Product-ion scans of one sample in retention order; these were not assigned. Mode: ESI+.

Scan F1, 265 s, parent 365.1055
121.0839,57  141.9879,54  184.0745,77  186.0001,63  232.9588,54  243.1019,54  244.0979,57  279.2357,60  281.0093,54  340.0565,77  363.2126,100

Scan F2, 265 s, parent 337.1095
115.0550,58  177.0805,61  221.1533,61  253.1131,61  257.1492,67  316.1413,58  335.1810,100  335.2240,58

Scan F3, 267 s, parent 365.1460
119.0861,60  167.0002,53  183.0699,53  215.0260,78  243.0975,100  274.0640,50  278.1804,58  289.2171,50  349.2506,60  356.9802,55

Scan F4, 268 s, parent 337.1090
109.0803,8  143.0845,7  171.0349,8  186.0055,7  202.0816,7  204.1301,9  239.1503,8  249.0775,10  275.2831,7  295.0276,8  321.8511,7  335.1840,8  335.2180,12  337.1042,100

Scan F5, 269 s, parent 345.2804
105.0327,2  131.0877,2  163.0745,7  226.2166,100  227.2198,12  228.2264,3

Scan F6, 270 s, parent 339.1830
133.1031,9  137.9869,9  169.0879,9  181.1517,9  184.1071,10  192.0794,9  219.2094,9  243.0401,12  253.1133,9  275.0086,7  289.0888,10  311.1839,11  337.1042,100  337.1938,7

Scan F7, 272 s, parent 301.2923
240.2321,100  241.2355,20  242.2404,2

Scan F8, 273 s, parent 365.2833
95.0877,25  126.0513,24  134.0866,22  157.1223,21  167.0902,21  191.1079,21  217.0863,21  221.1919,26  240.2256,36  262.2085,73  263.2177,27  307.2729,100  308.2721,43  362.2662,21

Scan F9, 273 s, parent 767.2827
126.0513,5  240.2316,33  243.1485,5  262.2095,7  307.2773,9  343.2956,7  365.1362,52  365.2765,100  366.1423,15  366.2781,22  395.9080,6  425.1161,16  426.1203,9  442.1429,5

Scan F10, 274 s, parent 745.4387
240.2322,100  241.2350,19  308.1785,5  340.1741,5  343.2954,88  344.2965,21  346.2033,5  365.2763,24  366.2801,13  381.2383,7  533.9164,5  568.3699,6  633.5929,5  655.7578,6

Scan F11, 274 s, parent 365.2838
125.0916,15  126.0518,26  197.1521,16  237.0857,17  240.2331,100  241.2339,60  262.2148,44  263.2155,18  307.2711,84  321.0457,15  349.2631,40  349.2916,16  362.7709,60  363.2674,47

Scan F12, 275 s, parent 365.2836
118.0751,30  121.1036,20  123.0454,25  126.0520,63  149.0238,24  157.1222,34  191.1382,20  235.0909,19  262.2127,100  271.0772,21  277.8954,22  283.1331,22  307.2720,63  349.2029,32

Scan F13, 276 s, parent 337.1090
147.1199,6  151.1037,6  177.0913,6  186.1223,6  188.1158,6  206.0407,6  290.1783,6  298.0338,6  314.0594,6  317.2207,6  318.2165,6  335.1728,8  335.2223,6  337.1055,100

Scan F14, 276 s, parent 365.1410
139.0515,70  155.0170,77  167.0646,73  212.1323,67  217.0396,100  219.0564,77  243.0970,70  255.1036,73  255.2815,80  262.2147,77  266.1441,70  287.1518,70  307.2766,83  363.1935,80

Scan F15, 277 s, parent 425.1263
120.0884,2  185.0497,2  222.0443,3  239.1535,2  261.0826,2  275.1579,2  383.2257,2  395.0746,7  396.0747,6  410.0982,13  423.1953,3  423.2281,3  423.2567,3  425.1208,100

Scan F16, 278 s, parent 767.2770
133.0863,9  300.1861,6  365.1362,100  366.1006,9  366.1404,21  367.1468,9  367.2004,6  394.6509,5  395.0739,24  396.0719,9  397.0749,5  425.1209,57  426.1200,17  728.4506,6

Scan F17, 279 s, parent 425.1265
225.0913,6  241.0975,5  251.2001,5  291.1646,6  365.1007,9  366.1060,14  387.1160,7  395.0691,8  410.0994,7  411.1033,7  412.1116,6  418.7043,6  423.1504,6  425.1204,100

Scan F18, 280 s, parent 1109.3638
232.1373,9  335.0544,9  350.0768,22  365.1000,100  366.1013,30  395.0756,18  410.1002,10  411.1002,20  425.1180,40  426.1263,9  707.2100,35  708.2199,13  767.2347,53  768.2310,16

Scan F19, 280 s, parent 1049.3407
109.0659,3  133.0595,3  177.0886,3  335.0505,8  336.0631,4  350.0752,10  351.0820,5  365.1001,100  366.1003,20  367.1095,3  368.1362,3  707.2069,43  708.2137,13  709.2181,6

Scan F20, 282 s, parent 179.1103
94.9016,6  104.0544,7  105.0312,6  113.9647,6  123.0452,23  131.0717,8  144.0612,8  144.0946,6  148.0569,6  156.0756,9  161.0960,17  162.1012,16  177.1282,7  179.1070,100

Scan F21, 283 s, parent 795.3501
120.0884,8  183.1183,8  213.1208,8  265.1653,8  316.3113,8  334.1615,8  365.1326,12  406.2697,9  409.1631,100  410.1645,42  411.1673,12  421.1936,9  545.3216,9  619.6382,9

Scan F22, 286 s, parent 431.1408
165.0509,57  199.0690,50  286.0501,71  286.0782,49  287.0553,53  311.0568,47  317.0662,90  329.0610,100  343.0444,53  359.0670,53  360.0787,77  369.0628,51  373.0573,71  403.1060,67

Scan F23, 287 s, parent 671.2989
111.0850,80  136.0901,67  149.0238,73  164.9411,73  171.1364,100  209.0912,73  209.1343,70  308.9084,77  504.0609,73  594.2823,77  624.2545,70  661.8253,73  668.1908,80  669.2726,80

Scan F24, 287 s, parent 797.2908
97.0637,5  133.0596,5  161.0878,6  364.9655,7  365.1360,100  365.2314,8  366.1406,26  367.1423,7  425.0839,10  455.1307,33  456.1255,13  457.1380,11  684.2403,6  688.9184,6

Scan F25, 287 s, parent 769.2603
177.0915,8  286.2428,7  289.1936,7  335.2197,37  337.1053,100  337.1492,9  338.1086,24  339.1065,12  386.7249,8  425.0813,14  438.9215,8  455.1308,60  456.1348,21  767.4712,9

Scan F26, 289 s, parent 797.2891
159.0805,6  217.1010,8  229.1391,8  244.0981,6  363.2432,6  365.1353,100  366.1385,22  367.1190,8  403.1013,6  425.0831,20  427.0897,7  433.1442,10  455.1311,52  456.1379,19

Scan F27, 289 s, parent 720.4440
163.0874,8  288.2895,100  289.2911,24  324.0593,8  386.0956,8  403.1003,34  404.1004,27  404.2468,9  418.1266,11  433.1485,78  434.1480,21  440.1176,8  547.8036,8  718.4052,8

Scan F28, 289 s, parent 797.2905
207.1265,8  228.0690,6  247.0673,7  287.1213,6  288.2881,8  328.7503,7  336.2072,6  365.1342,100  366.1418,11  367.1421,14  425.4067,7  441.2737,6  455.1298,39  456.1346,16

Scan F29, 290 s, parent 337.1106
123.0454,37  175.0731,41  186.1358,37  215.0203,37  229.1512,41  246.1650,41  261.1886,49  278.2123,69  285.2211,47  292.1051,43  301.2239,57  316.2865,45  316.6826,55  335.2195,100

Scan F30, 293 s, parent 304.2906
118.0848,69  204.0593,77  217.1538,85  237.1072,100  247.0798,85  256.2613,50

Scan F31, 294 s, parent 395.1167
151.1086,59  178.1167,65  235.1277,62  240.0984,65  249.1687,65  302.2117,59  303.2183,62  354.1389,65  365.0633,95  366.0734,95  377.2750,65  380.0901,87  381.0862,100  393.2385,81

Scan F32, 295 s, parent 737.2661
161.0980,7  365.0652,29  365.1343,95  365.1910,14  366.0956,7  366.1411,35  366.1883,7  367.0805,15  367.1382,9  395.1111,100  396.1132,30  503.3383,7  695.9133,10  735.4436,8

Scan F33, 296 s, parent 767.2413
171.0508,2  290.0973,2  337.0648,2  345.1945,2  363.1981,3  365.0631,17  366.0745,4  367.0631,3  380.0891,3  395.1097,100  396.1130,30  396.3120,3  484.5208,2  742.4102,2

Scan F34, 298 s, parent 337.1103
107.0838,41  163.1102,39  163.1483,38  187.1571,45  191.0667,39  215.0251,45  241.1067,34  244.0173,34  251.0772,38  253.2493,38  261.0472,38  314.1156,39  335.1799,61  335.2154,100

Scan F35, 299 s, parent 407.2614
93.0418,49  121.0402,78  122.0462,96  125.0938,47  139.0585,55  159.1406,51  273.2549,45  275.1380,43  320.0631,43  359.0868,43  375.0497,43  389.2469,100  390.2449,69  392.2058,47

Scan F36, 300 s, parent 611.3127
100.0877,60  109.0659,77  131.0682,60  166.0895,69  175.1310,86  231.0797,83  234.1805,66  267.1570,69  295.1508,94  337.1010,100  353.1891,66  365.1455,80  393.2068,71  393.2344,66

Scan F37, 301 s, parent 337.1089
105.0710,31  153.0884,28  187.0239,28  189.8979,24  201.0261,24  207.1151,35  225.0437,28  225.1570,28  257.9855,32  295.1110,19  335.2201,100

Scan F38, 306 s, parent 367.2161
150.9961,6  166.9822,5  179.1156,5  187.0945,6  213.1671,5  243.1005,10  273.0381,5  311.2075,5  344.1863,7  347.1656,5  348.2463,5  365.1365,100

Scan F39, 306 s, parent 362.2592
105.0295,29  119.0817,17  129.0547,26  129.0877,17  139.1476,20  161.0726,17  163.0742,100  181.1596,35  191.1051,17  199.1700,31  225.2195,17  267.0625,17  319.1370,20  327.2189,28

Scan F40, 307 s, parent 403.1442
241.0543,33  259.0616,38  260.0578,34  269.0442,33  283.0598,31  287.0529,33  297.0644,36  301.0767,32  311.0562,44  315.0498,80  329.0674,35  373.0891,48  388.1186,100  401.2630,70

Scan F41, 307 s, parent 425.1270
199.9422,45  226.0976,43  281.1594,60  285.1841,51  324.2632,49  341.2382,45  343.1801,43  379.0880,45  393.1790,51  395.0793,57  401.1906,45  410.0968,74  422.3373,100  423.3588,53

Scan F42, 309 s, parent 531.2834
115.0536,5  119.0862,100  120.0879,10  129.0559,4  133.0650,33  135.0801,3  235.1459,6  261.1115,4  263.1266,19  307.1177,6  397.2016,11  398.2056,4  411.1789,7  529.3369,4

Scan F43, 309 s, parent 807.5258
126.0529,10  211.0680,3  268.2648,24  269.2715,4  290.2496,12  335.3046,18  336.3059,4  390.8077,6  391.2644,5  393.3078,100  394.3096,28  394.3905,4  395.3120,6  437.1917,5

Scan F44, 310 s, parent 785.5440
268.2641,100  269.2680,17  270.2696,2  371.3278,92  372.3299,24  373.3320,5

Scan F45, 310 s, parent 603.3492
107.0854,12  125.0966,24  171.1006,21  227.1283,63  228.1317,9  397.2230,36  398.2220,14  415.2342,100  416.2368,51  549.3030,9  567.3137,34  568.3199,16  585.3276,65  586.3307,20

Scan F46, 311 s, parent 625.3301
125.1002,27  184.1314,25  188.1049,27  227.1303,36  229.1266,24  279.9941,25  305.1219,26  310.2063,25  337.1064,100  337.2357,23  414.2173,27  417.2383,31  534.7834,26  622.3824,26

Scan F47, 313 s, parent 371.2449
127.1143,6  159.0704,6  189.1615,6  215.1660,6  248.9897,7  254.2451,9  268.2621,100  269.2662,14  277.2130,5  327.9504,5  351.1832,6  357.0629,6  369.1935,5  371.2485,10

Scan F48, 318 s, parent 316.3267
99.0422,18  105.0318,33  106.0843,17  107.0838,17  133.1008,18  149.0311,16  149.0613,100  155.1036,31  203.1118,15  221.0796,15  250.1897,15  260.0332,16  283.1800,15  293.9054,15

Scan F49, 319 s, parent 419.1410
141.1175,24  161.1357,24  224.0068,27  271.0836,25  300.0208,25  313.0433,33  314.0522,25  337.2286,30  361.0854,41  381.1191,26  404.0985,35  417.1895,100  417.2239,27  417.2716,30

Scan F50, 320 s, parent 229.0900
105.0331,12  106.0381,6  108.0197,5  125.0605,3  135.0853,3  151.0391,39  152.0408,6  162.0051,3  163.9405,3  166.0049,3  182.1162,4  211.0939,3  215.0173,4  229.0862,100

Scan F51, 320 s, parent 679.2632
151.0719,7  199.1671,7  213.8005,8  215.0173,7  219.0534,8  272.9593,7  337.1032,56  338.1103,14  365.1332,100  365.1859,12  366.1406,29  520.1218,8  548.2365,7  662.5208,8

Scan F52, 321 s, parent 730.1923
105.0348,15  149.0586,41  160.9883,11  197.0120,26  205.1200,8  215.0250,10  303.9630,8  345.0673,11  413.2732,8  416.0655,88  417.0672,35  434.0751,100  435.0775,14  449.5440,8

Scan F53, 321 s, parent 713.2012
105.0325,19  149.0600,14  160.9915,14  179.0004,22  197.0103,14  267.0578,14  291.0358,13  313.1827,10  337.1157,12  369.1670,9  399.0746,100  400.0818,28  403.2509,10  417.0847,31

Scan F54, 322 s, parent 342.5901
105.0341,97  106.0344,19  149.0602,100  150.0629,24  163.0759,35  181.0125,13  220.9941,13  265.0153,22  267.0157,22  269.0079,13  283.0238,33  287.0245,13  340.1151,27  341.0874,18

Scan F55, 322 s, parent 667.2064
105.0343,6  149.0583,7  198.1192,7  208.2497,6  210.1159,7  337.1098,6  353.0788,100  354.0819,32  355.0853,16  356.0802,13  369.1860,7  445.3343,6  507.1678,7  665.3368,11

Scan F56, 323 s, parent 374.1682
105.0333,17  127.1099,6  129.0561,5  149.0595,100  150.0230,5  150.0628,14  253.0152,5  255.2321,3  268.2690,4  315.1137,5  329.2589,5  354.2772,6  357.0873,4  358.2399,6

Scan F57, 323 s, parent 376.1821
104.9793,2  105.0340,23  105.0709,4  106.0391,3  129.0538,4  137.1334,2  149.0600,100  149.1111,2  150.0630,14  195.1789,4  253.0689,2  289.2307,3  339.2433,3  341.2109,3

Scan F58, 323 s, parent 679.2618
223.1447,7  227.1272,7  230.1152,11  254.1391,7  265.1427,7  277.1501,7  317.9575,7  337.1023,49  337.3783,9  338.1052,29  365.1340,100  366.1369,23  396.2442,8  543.9296,8

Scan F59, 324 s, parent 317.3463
105.0347,16  106.0023,2  106.0364,9  139.1172,2  149.0603,100  150.0653,13  243.1083,3  275.0063,2  313.2073,2  315.1985,3

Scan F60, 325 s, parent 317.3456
105.0345,29  106.0536,5  113.1311,5  125.0984,4  133.1009,4  137.1349,4  141.1667,5  149.0592,100  150.0638,31  165.1327,4  169.9992,4  181.1608,6  278.1309,5  315.1668,5

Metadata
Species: Homo sapiens
Acquired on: maXis
Preparation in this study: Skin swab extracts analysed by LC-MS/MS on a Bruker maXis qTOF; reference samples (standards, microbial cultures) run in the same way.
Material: skin swab
Dataset: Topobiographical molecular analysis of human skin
